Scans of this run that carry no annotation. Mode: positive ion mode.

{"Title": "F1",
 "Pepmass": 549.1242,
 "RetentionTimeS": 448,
 "mass": [549.130,181.086,474.139,363.040,473.132,459.117,521.134,441.159,475.145,232.095,364.042,291.144,300.032],
 "rel_int": [100,35,31,30,14,10,9,8,8,7,6,5,4]}

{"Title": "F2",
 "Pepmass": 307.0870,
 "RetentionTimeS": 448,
 "mass": [307.090,182.083,183.090,125.005,287.962,272.943,257.971],
 "rel_int": [100,36,21,12,6,5,5]}

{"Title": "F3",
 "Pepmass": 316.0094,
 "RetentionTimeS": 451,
 "mass": [270.007,316.013,254.984,222.004,271.011,256.979,255.988,226.035,224.020,272.004,223.010,194.009,167.060,253.975,185.071,178.030],
 "rel_int": [100,69,66,14,11,9,9,9,8,7,7,6,6,5,5,4]}

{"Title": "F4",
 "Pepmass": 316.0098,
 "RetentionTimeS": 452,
 "mass": [270.007,316.013,254.984,271.010,222.003,224.019,272.003,253.976,255.987,226.035,256.980,223.011,178.031,194.009,298.004,152.982],
 "rel_int": [100,76,74,15,15,12,11,10,9,8,7,6,5,5,5,4]}

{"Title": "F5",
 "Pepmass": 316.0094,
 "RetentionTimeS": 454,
 "mass": [270.007,316.013,254.984,271.010,222.004,272.003,224.019,256.979,255.987,226.034,236.019,253.977,223.012,194.009,152.983,178.034,298.000],
 "rel_int": [100,81,75,19,16,16,11,9,8,8,7,7,6,6,5,5,5]}

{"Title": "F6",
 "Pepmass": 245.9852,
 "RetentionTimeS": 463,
 "mass": [243.990,195.987,228.967,245.987,196.990,100.075,194.979,197.983,166.985,167.992,230.964,213.944,229.970,226.179,181.972,152.015,168.981],
 "rel_int": [100,77,25,21,15,15,14,11,9,7,6,6,4,3,3,2,2]}

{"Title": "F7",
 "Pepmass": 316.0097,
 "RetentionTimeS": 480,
 "mass": [316.013,223.011,222.004,270.007,257.918,224.017,236.020,272.940,251.006,298.003,194.008,269.019,225.009,254.982,207.988,271.010,161.029,239.958],
 "rel_int": [100,70,42,29,17,13,12,12,11,9,9,7,6,6,6,6,6,5]}

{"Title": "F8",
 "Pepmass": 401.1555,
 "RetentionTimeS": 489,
 "mass": [119.049,266.128,235.984,294.123,167.059,185.072,120.052,91.054,401.161,236.986,267.131,81.033,213.068,237.979,263.978,281.989,265.106],
 "rel_int": [100,25,22,10,10,8,7,7,7,6,6,6,5,5,5,5,5]}

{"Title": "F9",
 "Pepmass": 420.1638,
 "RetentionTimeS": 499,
 "mass": [119.048,420.166,231.124,261.077,120.052,265.107,175.060,91.054,146.035,283.115,164.044],
 "rel_int": [100,29,18,12,11,10,10,10,7,7,5]}

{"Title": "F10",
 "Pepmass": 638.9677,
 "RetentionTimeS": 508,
 "mass": [319.989,277.979,321.986,320.991,262.956,279.975,278.981,272.994,276.970,230.986],
 "rel_int": [100,42,14,14,11,5,4,3,2,2]}

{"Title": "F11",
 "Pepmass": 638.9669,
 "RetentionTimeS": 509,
 "mass": [319.989,277.979,320.992,321.986,262.956,278.981,279.975,272.994],
 "rel_int": [100,38,13,12,10,5,4,2]}

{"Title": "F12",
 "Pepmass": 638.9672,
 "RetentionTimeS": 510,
 "mass": [319.990,277.979,320.993,321.986,262.956,279.975,278.982,272.993],
 "rel_int": [100,39,14,13,10,5,5,2]}

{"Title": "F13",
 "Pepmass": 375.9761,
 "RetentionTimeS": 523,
 "mass": [375.980,282.980,249.999,281.971,283.986,329.978,167.059,267.955,296.994,185.070,243.992,332.024,210.004,222.003,253.976,91.054,235.983,236.991,241.975,248.993,327.978],
 "rel_int": [100,30,18,17,16,15,13,12,10,10,10,10,9,8,8,7,7,6,5,5,5]}

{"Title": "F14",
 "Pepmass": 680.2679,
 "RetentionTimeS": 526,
 "mass": [229.155,277.064,70.065,230.158,680.273,305.060,278.069,183.148],
 "rel_int": [100,37,16,11,6,5,5,3]}

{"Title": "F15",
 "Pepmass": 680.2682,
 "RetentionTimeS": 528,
 "mass": [229.154,277.064,70.065,230.158,680.274,305.059,278.068,183.150],
 "rel_int": [100,34,15,11,7,6,6,3]}

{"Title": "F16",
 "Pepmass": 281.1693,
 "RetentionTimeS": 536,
 "mass": [281.172,119.048,91.053],
 "rel_int": [100,70,7]}

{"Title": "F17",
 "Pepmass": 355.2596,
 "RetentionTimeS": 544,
 "mass": [355.262,119.085,145.101,159.117,161.132,105.069,107.085,95.085,147.117,158.095,116.070,213.165,133.101,175.119,70.064,112.087,185.132,109.100,81.069,199.148,245.153,157.102,247.169,93.069,183.116],
 "rel_int": [100,11,11,10,9,9,9,8,8,8,7,7,7,6,6,6,5,5,5,5,5,5,5,5,4]}

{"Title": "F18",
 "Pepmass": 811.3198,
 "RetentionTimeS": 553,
 "mass": [409.162,425.152,410.167,422.253,426.149,425.995,411.169],
 "rel_int": [100,44,19,10,10,5,4]}

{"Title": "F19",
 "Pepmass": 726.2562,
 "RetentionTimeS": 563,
 "mass": [229.154,323.052,70.065,230.158,726.261,324.053,351.047,325.049,498.114,183.149,253.994],
 "rel_int": [100,30,14,12,6,5,4,3,2,2,2]}

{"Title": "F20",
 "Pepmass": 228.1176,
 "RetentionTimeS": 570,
 "mass": [216.612,207.607,217.113,225.618,208.107,208.599,140.038],
 "rel_int": [100,39,17,11,8,7,4]}

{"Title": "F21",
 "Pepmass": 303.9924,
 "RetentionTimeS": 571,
 "mass": [255.992,223.012,211.012,303.995,240.969,256.994,208.997,257.988,224.014,207.989,179.993],
 "rel_int": [100,54,29,19,17,12,11,10,9,6,5]}

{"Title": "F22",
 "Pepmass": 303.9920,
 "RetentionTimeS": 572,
 "mass": [255.992,223.012,211.012,303.995,208.996,240.968,256.995,257.988,207.988,179.993,224.016,210.004,212.017,225.008,302.269,195.988],
 "rel_int": [100,65,27,19,15,14,13,9,9,7,7,6,5,4,3,3]}

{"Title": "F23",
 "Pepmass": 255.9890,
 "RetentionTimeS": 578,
 "mass": [210.004,255.992,242.984,211.009,208.996,179.993,223.012,132.101,207.988,86.096,195.988,182.009],
 "rel_int": [100,20,17,11,10,9,9,8,6,6,5,5]}

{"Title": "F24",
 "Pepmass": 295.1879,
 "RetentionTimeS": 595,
 "mass": [292.979,209.985,242.964,243.972,244.962,263.926,278.948,245.969,211.982,210.988,246.978,295.189,221.116,262.930,207.987],
 "rel_int": [100,64,54,49,47,44,41,41,30,26,25,20,18,18,17]}

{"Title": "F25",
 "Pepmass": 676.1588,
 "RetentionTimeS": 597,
 "mass": [289.980,291.976,290.983,288.291],
 "rel_int": [100,15,14,2]}

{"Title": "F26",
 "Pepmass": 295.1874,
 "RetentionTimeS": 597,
 "mass": [292.979,244.975,209.985,263.925,242.965,243.971,245.969,211.999,278.949,208.981,210.988,207.988,229.938,246.977,227.941,228.946,213.998,241.960,213.004,195.972],
 "rel_int": [100,63,62,57,55,55,54,39,37,25,22,21,18,17,16,16,14,14,13,12]}

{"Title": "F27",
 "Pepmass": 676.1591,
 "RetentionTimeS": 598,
 "mass": [289.980,291.976,290.983,288.290],
 "rel_int": [100,14,13,2]}

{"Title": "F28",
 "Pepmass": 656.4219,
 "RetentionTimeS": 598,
 "mass": [331.131,387.194,270.243,175.015,224.238,388.198,332.135,231.078,275.069,656.429,271.246,225.241,101.059,83.049,389.199,227.047],
 "rel_int": [100,94,31,28,25,17,14,12,12,8,5,4,4,4,3,2]}

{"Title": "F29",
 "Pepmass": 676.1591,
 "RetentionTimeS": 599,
 "mass": [289.980,290.982,291.976],
 "rel_int": [100,14,13]}

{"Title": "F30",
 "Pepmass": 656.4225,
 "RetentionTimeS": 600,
 "mass": [331.132,387.194,270.243,224.238,175.016,388.197,332.135,231.079,275.069,656.432,271.248,225.242,83.049,101.059,227.047],
 "rel_int": [100,88,39,31,22,17,16,12,12,8,7,5,4,3,2]}

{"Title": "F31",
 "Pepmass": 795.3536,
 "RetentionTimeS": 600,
 "mass": [409.176,410.179,795.362,411.182],
 "rel_int": [100,19,13,3]}

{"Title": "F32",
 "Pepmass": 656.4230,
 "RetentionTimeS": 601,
 "mass": [331.131,387.194,270.243,224.238,175.016,388.198,332.136,656.431,275.069,231.079,271.247,225.242,289.980,117.090,101.059],
 "rel_int": [100,89,65,35,25,18,18,12,12,11,10,8,6,4,4]}

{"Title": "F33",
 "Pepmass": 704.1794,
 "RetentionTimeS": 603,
 "mass": [289.980,290.984,291.977,315.300,119.085,268.264,297.289,563.505,316.304,135.080],
 "rel_int": [100,13,13,8,6,4,3,3,3,3]}

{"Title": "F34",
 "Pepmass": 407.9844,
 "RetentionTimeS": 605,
 "mass": [360.993,407.989,282.009,359.985,295.987,314.988,299.963,361.995,267.992,342.983,313.982,362.990,269.000,296.992,248.019],
 "rel_int": [100,34,21,20,19,18,17,17,17,12,12,12,12,7,5]}

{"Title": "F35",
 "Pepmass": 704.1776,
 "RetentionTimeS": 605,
 "mass": [289.980,291.977,290.983,119.085,415.213],
 "rel_int": [100,15,14,5,3]}

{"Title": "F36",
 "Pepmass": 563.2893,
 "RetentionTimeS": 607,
 "mass": [563.294,487.281,370.236],
 "rel_int": [100,12,5]}

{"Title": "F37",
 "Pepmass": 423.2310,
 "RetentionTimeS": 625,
 "mass": [423.234,347.220,391.208,120.079,332.192],
 "rel_int": [100,13,12,6,4]}

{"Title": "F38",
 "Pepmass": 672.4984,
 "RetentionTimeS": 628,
 "mass": [272.258,226.252,273.261,227.256,672.505],
 "rel_int": [100,94,17,15,2]}

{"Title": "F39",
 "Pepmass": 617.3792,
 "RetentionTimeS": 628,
 "mass": [226.252,272.258,273.261,227.256,346.133,348.131,347.136],
 "rel_int": [100,98,15,14,12,5,2]}

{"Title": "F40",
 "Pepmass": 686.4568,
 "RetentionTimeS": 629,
 "mass": [119.085,415.211,226.253,135.080,272.258,120.089,416.213,284.259,281.138,238.253,107.085,227.257,129.054,273.262,133.065,285.260,147.064,105.069,111.044,136.083],
 "rel_int": [100,37,28,26,16,11,11,9,8,7,5,4,4,3,3,3,2,2,2,2]}

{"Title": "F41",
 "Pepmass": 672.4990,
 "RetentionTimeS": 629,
 "mass": [226.253,272.258,227.256,273.261],
 "rel_int": [100,82,16,13]}

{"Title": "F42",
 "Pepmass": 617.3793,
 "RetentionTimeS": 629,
 "mass": [226.252,272.258,273.262,227.256,346.134,348.130],
 "rel_int": [100,93,14,13,13,6]}

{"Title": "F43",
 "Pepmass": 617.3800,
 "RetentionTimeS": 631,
 "mass": [272.258,226.253,273.261,227.257,346.133,348.133],
 "rel_int": [100,92,15,15,13,5]}

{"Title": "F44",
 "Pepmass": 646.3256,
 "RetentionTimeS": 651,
 "mass": [646.329,195.074,398.229,570.313,152.031,542.316,221.052,161.032,370.238,372.249,467.250,399.231,442.220,357.023],
 "rel_int": [100,55,12,8,7,6,6,5,5,4,4,4,4,3]}

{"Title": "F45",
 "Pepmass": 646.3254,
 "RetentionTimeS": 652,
 "mass": [646.330,195.073,398.232,152.031,372.250,570.314,442.221,370.234,196.078,221.054,542.321,467.252,161.031,173.094],
 "rel_int": [100,46,9,8,6,5,5,5,5,5,4,3,3,3]}

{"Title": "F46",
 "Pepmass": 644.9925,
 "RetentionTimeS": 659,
 "mass": [644.996,626.987,601.980,274.986,315.005,268.999,296.994,628.984,627.990,255.991,260.971,586.957,249.006,602.978,603.976,325.998,301.995,522.995,587.956,298.273,155.014,280.986,285.968,252.268,281.970,297.999,275.990,253.974],
 "rel_int": [100,69,61,49,28,23,19,19,18,16,15,13,13,12,12,11,10,9,8,8,8,8,8,7,7,7,6,5]}

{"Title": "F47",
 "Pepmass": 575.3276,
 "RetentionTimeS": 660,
 "mass": [207.112,121.064,138.091,438.248,70.028,575.331,208.116,439.251,139.094,122.068,263.200,252.268,298.274,91.053],
 "rel_int": [100,94,75,49,45,21,14,12,10,8,6,5,4,3]}

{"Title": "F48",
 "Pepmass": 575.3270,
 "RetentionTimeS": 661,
 "mass": [121.064,207.112,138.090,70.028,438.248,575.330,439.250,208.115,263.200,252.267,122.068,139.093,298.273,348.253,95.085,392.245,93.069,121.103],
 "rel_int": [100,71,65,40,35,12,10,8,6,6,6,6,5,4,3,3,2,2]}

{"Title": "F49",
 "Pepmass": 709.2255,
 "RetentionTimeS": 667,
 "mass": [363.962,298.273,252.268,364.963,365.958,315.959,299.277,253.271,317.972,316.965,119.085,330.982,109.101],
 "rel_int": [100,90,85,21,17,17,14,14,11,9,6,4,3]}

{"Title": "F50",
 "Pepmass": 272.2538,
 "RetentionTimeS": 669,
 "mass": [226.252,227.255,83.085,86.060],
 "rel_int": [100,18,5,5]}

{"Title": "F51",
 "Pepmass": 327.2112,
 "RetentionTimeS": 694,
 "mass": [327.212,131.001],
 "rel_int": [100,5]}

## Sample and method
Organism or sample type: Burkholderia
Mass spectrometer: impact
Strain: Burkholderia cenocepacia J2315
Genotype: wild type
Extract: ethyl acetate
Time: 48 h
Medium: LB
Study: Burkholderia trimethoprim LB
